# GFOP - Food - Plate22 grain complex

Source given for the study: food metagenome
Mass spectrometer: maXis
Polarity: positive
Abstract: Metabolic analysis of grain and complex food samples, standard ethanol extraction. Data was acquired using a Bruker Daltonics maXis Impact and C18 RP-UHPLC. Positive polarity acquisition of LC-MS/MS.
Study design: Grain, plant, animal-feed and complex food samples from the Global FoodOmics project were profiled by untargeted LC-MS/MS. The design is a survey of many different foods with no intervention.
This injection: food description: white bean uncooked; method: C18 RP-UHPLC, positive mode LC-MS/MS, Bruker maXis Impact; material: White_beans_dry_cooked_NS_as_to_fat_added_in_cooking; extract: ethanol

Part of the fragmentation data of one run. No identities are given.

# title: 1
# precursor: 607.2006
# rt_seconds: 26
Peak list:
119.016   39
121.010   2
130.050   6
136.043   39
138.042   3
148.060   2
202.053   9
248.059   7
265.085   100
266.089   10
267.084   5

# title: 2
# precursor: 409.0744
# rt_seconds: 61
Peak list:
117.036   5
145.028   53
149.057   6
177.053   100
178.057   16
199.036   30
233.026   66
234.033   6
251.023   7

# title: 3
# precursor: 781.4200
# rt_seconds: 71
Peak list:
132.102   13
244.118   3
261.144   100
262.147   12

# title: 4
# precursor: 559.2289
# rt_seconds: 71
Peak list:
132.100   8
186.006   4
204.017   6
261.143   8
271.096   10
272.080   4
289.109   10
299.091   19
300.087   8
317.101   100
318.106   12
335.107   9
428.124   3
430.184   4
559.229   8

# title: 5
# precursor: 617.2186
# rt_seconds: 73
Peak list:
86.097   6
130.049   4
132.102   38
133.101   3
198.112   7
244.116   12
261.145   100
262.145   13
267.940   3
287.946   3
289.943   5
291.939   3
311.946   2
329.953   3
331.954   9
333.949   2
336.944   2
351.960   5
352.946   2
371.966   4
373.961   2
391.979   4
393.970   13
395.963   4
411.981   3
413.977   9
415.972   12
416.960   2
455.989   10
457.979   5
475.992   13
477.989   29
494.003   3
540.007   73
558.015   30
602.028   3

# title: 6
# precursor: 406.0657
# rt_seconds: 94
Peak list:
117.033   7
145.029   48
146.028   3
149.060   7
177.055   100
178.057   15
199.035   6
233.028   8
287.045   4

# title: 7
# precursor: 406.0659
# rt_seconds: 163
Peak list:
117.033   7
145.028   51
146.032   4
149.057   6
177.054   100
178.059   9
199.038   9
233.027   16
403.157   3

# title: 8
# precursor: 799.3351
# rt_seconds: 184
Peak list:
203.052   5
209.118   4
411.162   100
412.165   21
413.177   16
414.183   2

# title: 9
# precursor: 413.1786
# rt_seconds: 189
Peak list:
203.053   13
204.054   3
207.064   2
233.114   6
251.125   4
383.165   2
411.161   19
413.179   100

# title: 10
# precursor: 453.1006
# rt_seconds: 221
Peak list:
162.068   4
178.064   4
190.063   22
191.068   5
193.087   12
206.056   10
221.081   100
222.085   19
233.025   34

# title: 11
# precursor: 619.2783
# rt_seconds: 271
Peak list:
125.988   2
245.934   3
267.942   3
269.936   5
287.947   3
289.943   5
290.930   4
291.941   3
292.922   2
329.956   3
331.954   7
333.949   3
349.965   3
351.961   6
352.946   2
353.953   4
354.946   2
373.969   3
391.978   2
393.972   17
395.966   3
413.977   12
415.972   13
416.962   3
455.991   18
457.985   4
475.994   17
477.990   38
478.987   4
495.998   3
540.005   100
541.007   9
558.017   32
559.025   3

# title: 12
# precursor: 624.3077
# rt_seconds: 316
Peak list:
475.995   2
477.989   4
540.006   10
558.017   3
622.029   100

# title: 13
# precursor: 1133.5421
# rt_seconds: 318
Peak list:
127.036   8
135.116   6
141.019   23
145.049   17
149.133   10
159.027   11
163.060   56
164.064   5
175.147   5
177.042   7
177.164   9
189.163   9
191.180   6
201.164   7
203.176   6
207.174   11
215.178   6
233.154   9
233.193   6
321.083   14
325.119   5
327.238   6
339.094   14
389.326   6
395.290   14
396.301   7
407.335   19
408.333   6
423.326   34
424.331   9
435.326   73
436.326   16
437.339   10
453.337   100
454.342   24
611.362   7

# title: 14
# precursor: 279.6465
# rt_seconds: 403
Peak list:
86.097   19
94.073   9
104.107   20
105.074   10
112.991   24
125.000   78
128.985   12
131.001   17
135.119   10
136.932   33
146.997   12
147.042   10
149.012   12
154.941   12
162.948   18
166.062   22
172.953   17
180.955   23
181.028   14
184.074   100
198.966   12
240.101   17

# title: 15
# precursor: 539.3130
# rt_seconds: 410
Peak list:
86.098   4
104.108   32
146.982   19
164.989   2
184.075   5
337.210   3
337.274   17
439.220   2
473.193   4
483.249   100
484.249   18
502.328   4
509.776   3
510.283   2
537.308   3
539.312   3

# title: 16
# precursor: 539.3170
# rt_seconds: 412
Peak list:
104.109   6
146.982   5
337.270   6
483.247   21
484.254   4
537.173   2
537.304   100

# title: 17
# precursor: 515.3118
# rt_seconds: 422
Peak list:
86.097   5
104.108   29
146.982   16
176.992   3
184.076   6
313.274   18
314.277   3
415.217   3
459.248   100
460.251   15
478.325   4
485.776   3
515.312   2

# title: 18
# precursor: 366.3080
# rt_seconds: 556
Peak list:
82.066   2
86.097   6
125.000   18
184.073   100
185.075   7
264.268   72
265.272   13
284.293   3

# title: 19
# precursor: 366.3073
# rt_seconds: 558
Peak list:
82.066   2
86.097   4
98.987   2
125.000   17
184.074   100
185.076   6
264.269   60
265.272   13
284.298   5

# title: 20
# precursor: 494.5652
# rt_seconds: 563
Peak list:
242.286   2
494.565   100

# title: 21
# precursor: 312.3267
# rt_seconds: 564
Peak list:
88.078   11
312.325   100

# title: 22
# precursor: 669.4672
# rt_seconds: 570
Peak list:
283.266   1
311.294   2
312.297   1
335.218   20
335.255   4
336.223   4
336.261   2
391.245   6
392.247   2
667.431   1
669.472   100

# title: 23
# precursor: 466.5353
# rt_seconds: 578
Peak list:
187.036   24
466.534   100

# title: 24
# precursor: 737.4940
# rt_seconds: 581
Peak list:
121.101   5
135.116   4
184.073   19
261.222   5
304.264   6
335.258   5
595.472   100
596.475   36
597.479   8

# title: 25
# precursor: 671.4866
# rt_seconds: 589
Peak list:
184.072   1
264.264   1
335.220   16
336.224   2
337.277   2
391.246   3
392.248   1
669.431   4
669.929   2
671.486   100

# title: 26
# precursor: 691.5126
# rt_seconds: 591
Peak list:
184.073   88
185.076   4
341.308   3
351.215   15
352.219   3
407.239   12
408.248   3
689.514   3
691.511   100

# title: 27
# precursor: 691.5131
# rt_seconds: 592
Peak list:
125.001   4
184.073   100
185.077   5
341.306   3
351.216   13
407.250   6
547.465   3
689.535   4
691.512   73

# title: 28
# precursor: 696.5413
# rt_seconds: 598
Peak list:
109.104   4
123.114   5
184.074   81
185.078   20
233.225   7
245.226   9
250.253   16
262.254   100
263.255   23
264.263   4
272.256   8
280.263   10
339.290   13
504.473   5
516.481   25
517.481   9
518.493   11
534.501   6
557.462   19
558.467   6
599.505   4
693.560   9
694.627   4

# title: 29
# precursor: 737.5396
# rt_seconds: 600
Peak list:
184.073   100
185.077   3
737.537   27

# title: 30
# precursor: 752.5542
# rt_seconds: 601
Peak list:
97.067   2
121.102   3
135.117   3
145.102   2
148.999   3
164.008   4
184.073   100
185.077   5
203.181   5
269.228   3
294.314   6
307.296   4
361.274   38
362.273   9
389.304   5
392.290   11
570.519   10
571.530   3
611.541   6
612.543   2
613.485   4
613.554   19
614.561   7
694.511   7
695.521   3
707.496   4
750.539   3
